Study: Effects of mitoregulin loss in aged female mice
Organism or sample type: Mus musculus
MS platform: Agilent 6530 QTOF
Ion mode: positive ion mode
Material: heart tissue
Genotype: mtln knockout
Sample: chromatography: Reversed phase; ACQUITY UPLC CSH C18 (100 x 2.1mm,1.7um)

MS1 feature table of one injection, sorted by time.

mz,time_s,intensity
999.533,226,2.3e3
563.358,226,1.9e3
431.337,227,8.7e3
469.295,227,7.5e3
818.525,227,5.7e3
476.070,227,3.6e3
437.345,227,3.4e3
405.778,227,1.7e3
413.328,228,7.1e3
635.092,228,3.8e3
806.645,228,2.6e3
395.361,229,2.5e3
351.251,229,1.7e3
505.338,229,1.6e3
282.279,229,1.9e4
455.456,229,1.5e4
700.407,229,6.8e3
356.350,229,5.6e3
729.649,229,2.7e3
427.423,229,2.2e3
770.483,229,1.9e3
758.462,229,1.8e3
225.208,229,1.8e3
392.294,230,6.1e3
634.758,230,5.5e3
212.200,230,5.0e3
399.393,230,4.0e3
317.145,230,2.8e3
588.044,230,2.7e3
525.689,230,2.0e3
303.129,230,2.0e3
336.326,231,2.4e4
360.344,231,2.7e3
620.082,231,1.8e3
460.281,231,2.9e3
805.972,231,2.1e3
133.076,231,1.8e3
405.779,231,1.7e3
725.466,232,3.1e3
263.178,232,2.6e3
314.304,232,2.5e3
739.458,233,2.6e3
517.336,233,1.9e3
636.419,233,1.7e3
331.284,234,1.9e4
353.266,234,1.8e4
683.542,234,1.3e4
348.310,234,9.0e3
503.322,234,4.8e3
510.389,234,4.0e3
313.273,234,3.6e3
467.334,234,3.1e3
729.485,234,2.6e3
691.528,234,2.4e3
366.332,234,2.3e3
140.068,234,2.3e3
951.130,234,2.1e3
462.385,234,2.0e3
649.431,234,1.8e3
485.361,234,1.7e3
814.500,234,1.7e3
437.194,234,1.2e4
767.490,234,3.6e3
405.278,234,2.9e3
488.303,234,2.2e3
554.260,234,2.0e3
363.256,234,2.0e3
531.277,235,1.5e4
358.366,235,4.6e3
415.339,235,2.7e3
488.309,235,2.4e3
420.332,235,1.8e3
538.387,236,9.9e3
422.395,236,3.1e3
437.328,236,2.8e3
380.350,236,2.7e3
402.336,236,1.8e3
416.359,236,1.8e3
576.346,236,1.7e3
553.256,236,4.6e3
942.582,236,1.7e3
575.875,237,3.0e3
514.320,237,2.6e3
587.707,237,2.5e3
471.797,237,2.2e3
644.090,237,2.0e3
881.559,237,2.0e3
487.355,237,1.8e3
504.388,238,9.7e3
575.623,238,4.1e3
549.354,238,3.3e3
505.382,238,3.1e3
597.386,238,2.1e3
767.162,239,4.1e3
729.151,239,2.9e3
649.066,239,2.8e3
385.268,239,1.7e3
308.295,239,1.4e4
554.177,239,4.2e3
460.272,239,3.1e3
599.390,239,2.6e3
261.132,239,2.5e3
619.500,239,1.9e3
225.208,239,1.7e3
371.102,239,1.7e3
256.227,240,1.4e4
433.242,240,7.2e3
416.216,240,6.8e3
254.211,240,3.7e3
547.114,240,3.7e3
553.367,240,3.2e3
441.788,240,2.7e3
881.056,240,2.3e3
375.249,240,2.2e3
554.381,240,2.0e3
351.251,240,1.8e3
643.756,240,1.8e3
442.299,240,1.7e3
221.111,241,6.1e3
823.530,241,3.5e3
587.374,241,2.9e3
575.373,241,2.8e3
728.816,241,2.4e3
202.179,241,2.4e3
682.771,241,1.9e3
298.276,241,1.7e3
210.181,241,4.4e3
822.514,241,4.3e3
444.380,241,4.1e3
766.827,241,3.1e3
546.865,241,2.3e3
459.416,242,2.5e4
193.158,242,2.2e4
208.169,242,2.0e4
777.654,242,1.7e4
175.147,242,1.6e4
209.158,242,1.6e4
386.327,242,1.5e4
368.316,242,1.1e4
198.185,242,1.1e4
173.132,242,1.0e4
191.143,242,9.8e3
430.365,242,8.0e3
629.510,242,7.9e3
445.393,242,7.4e3
392.334,242,7.3e3
486.436,242,6.4e3
109.101,242,5.7e3
222.180,242,5.6e3
163.147,242,4.7e3
406.295,242,4.4e3
476.320,242,4.1e3
417.369,242,4.1e3
352.321,242,3.5e3
249.170,242,3.4e3
214.180,242,3.2e3
724.968,242,2.8e3
286.238,242,2.7e3
192.147,242,2.6e3
147.116,242,2.3e3
149.131,242,2.3e3
133.095,242,2.0e3
800.526,242,1.9e3
111.082,242,1.8e3
403.324,242,1.7e3
261.141,243,3.3e3
739.465,243,2.0e3
262.147,243,1.7e3
518.369,244,2.3e4
523.309,244,1.5e4
521.292,244,1.5e4
466.425,244,1.4e4
710.780,244,1.3e4
333.236,244,1.2e4
588.443,244,5.6e3
533.086,244,5.2e3
1065.163,244,4.2e3
602.461,244,3.2e3
496.339,244,1.8e3
411.325,244,1.7e3
533.338,244,6.3e3
495.331,244,1.8e3
555.503,244,1.7e3
711.781,244,1.7e3
1050.656,245,1.5e4
1072.638,245,7.1e3
739.451,245,3.1e3
609.275,246,1.4e4
553.212,246,1.4e4
687.319,246,1.3e4
665.336,246,7.6e3
738.428,246,5.6e3
967.457,246,5.1e3
764.443,246,3.9e3
889.544,246,1.7e3
465.315,246,7.6e3
981.472,246,4.7e3
703.292,246,3.2e3
384.781,246,3.0e3
995.491,246,1.8e3
256.227,247,1.5e4
272.223,247,6.5e3
254.211,247,5.3e3
483.240,247,2.4e3
239.218,247,1.8e3
486.445,249,2.1e4
326.303,249,3.9e3
527.477,249,2.5e3
485.433,249,2.3e4
220.167,249,8.2e3
368.319,249,7.1e3
417.369,249,4.3e3
210.173,249,3.7e3
444.376,249,3.2e3
641.861,249,3.1e3
192.147,249,2.9e3
147.116,249,2.0e3
733.950,250,2.2e4
208.169,250,2.2e4
198.184,250,1.9e4
209.158,250,1.9e4
193.158,250,1.9e4
777.653,250,1.8e4
266.171,250,1.4e4
175.147,250,1.4e4
386.326,250,1.3e4
362.302,250,1.3e4
173.131,250,1.2e4
222.181,250,1.2e4
191.142,250,1.1e4
181.158,250,9.1e3
163.147,250,7.5e3
249.170,250,7.4e3
445.394,250,7.1e3
340.320,250,5.8e3
584.449,250,5.8e3
294.168,250,4.9e3
109.101,250,4.8e3
234.203,250,4.4e3
107.084,250,3.0e3
809.562,250,2.7e3
1466.886,250,2.5e3
642.862,250,2.4e3
546.364,250,2.3e3
238.099,250,2.2e3
635.418,250,2.0e3
151.143,250,1.9e3
237.151,250,1.9e3
113.107,250,1.8e3
399.310,251,2.2e4
489.636,251,1.0e4
400.318,251,6.3e3
500.430,251,3.6e3
214.179,251,3.0e3
295.177,251,2.9e3
806.605,251,2.6e3
157.049,251,2.3e3
269.176,251,2.2e3
437.260,251,1.7e3
377.263,251,9.6e3
421.194,251,7.2e3
626.453,251,4.4e3
335.313,251,2.8e3
635.488,251,1.7e3
630.068,252,4.0e3
363.255,252,3.1e3
556.425,252,2.1e3
713.640,253,5.9e3
735.620,253,3.4e3
944.596,253,2.4e3
938.581,253,1.9e3
531.275,253,1.3e4
618.385,253,4.1e3
330.335,253,3.9e3
798.584,253,3.0e3
384.773,253,2.7e3
533.333,253,1.9e3
512.396,254,2.4e4
334.311,254,1.2e4
350.304,254,6.2e3
505.079,254,2.6e3
632.389,254,2.5e3
695.557,254,2.0e3
434.282,254,1.9e3
348.283,254,1.9e3
410.399,255,1.6e4
456.404,256,5.2e3
406.254,256,4.0e3
261.133,256,3.5e3
303.129,256,3.4e3
654.334,256,2.2e3
481.062,256,1.7e3
399.311,256,2.4e4
400.319,256,7.2e3
486.421,256,6.4e3
437.269,256,5.2e3
416.339,256,4.7e3
552.403,256,3.2e3
640.407,257,4.7e3
635.426,257,1.7e3
385.265,257,1.7e3
682.769,257,1.7e3
187.060,257,1.7e3
389.261,258,4.6e3
850.544,258,4.6e3
225.208,258,3.2e3
567.366,258,2.6e3
239.223,258,2.6e3
435.309,258,4.1e3
354.336,258,2.6e3
646.424,258,2.5e3
482.424,258,2.1e3
681.766,258,1.8e3
454.424,259,3.1e3
450.377,259,2.7e3
455.334,260,1.1e4
317.145,260,5.2e3
331.161,260,2.8e3
429.242,261,2.4e3
322.310,261,6.9e3
421.196,261,3.7e3
682.103,261,1.9e3
656.435,262,1.2e4
586.358,262,1.0e4
569.332,262,3.9e3
588.379,262,2.5e3
575.376,262,2.4e3
436.343,262,1.8e3
284.294,263,9.0e3
670.450,263,5.7e3
595.504,263,3.6e3
635.489,263,3.5e3
767.493,263,2.5e3
382.367,263,2.3e3
488.305,263,2.0e3
404.347,263,1.7e3
457.288,263,1.3e4
558.407,263,1.2e4
502.318,263,1.1e4
544.391,263,1.1e4
288.289,263,1.0e4
400.332,263,3.1e3
261.140,263,3.1e3
809.541,263,2.8e3
517.338,263,2.6e3
464.377,263,2.3e3
546.366,263,2.3e3
861.555,263,2.3e3
1008.146,263,2.2e3
140.068,264,1.1e4
474.313,264,5.1e3
524.373,264,4.6e3
854.555,264,3.4e3
172.883,264,3.2e3
604.131,264,3.2e3
496.343,264,3.0e3
279.228,264,2.7e3
437.194,265,1.3e4
516.333,265,4.4e3
422.325,265,3.7e3
274.273,265,3.2e3
804.837,265,3.0e3
453.168,265,2.8e3
604.388,265,2.7e3
880.561,265,2.4e3
603.881,265,2.0e3
420.343,265,2.0e3
613.386,265,2.0e3
806.560,265,1.9e3
547.370,265,1.8e3
504.346,265,1.7e3
372.320,265,1.7e3
838.558,266,4.5e3
458.402,266,4.7e3
447.309,266,2.6e3
229.196,266,1.8e3
111.116,267,2.1e4
125.132,267,1.7e4
139.147,267,1.5e4
167.179,267,1.5e4
153.163,267,1.4e4
181.194,267,1.4e4
641.596,267,1.2e4
666.640,267,1.1e4
195.210,267,1.1e4
316.320,267,1.1e4
625.623,267,8.2e3
209.226,267,7.4e3
223.242,267,4.4e3
113.130,267,4.2e3
183.209,267,3.6e3
688.623,267,3.4e3
395.293,267,3.2e3
342.336,267,3.0e3
402.389,267,2.9e3
416.352,267,2.1e3
169.193,267,2.1e3
197.225,267,2.0e3
672.648,267,1.9e3
155.178,267,1.9e3
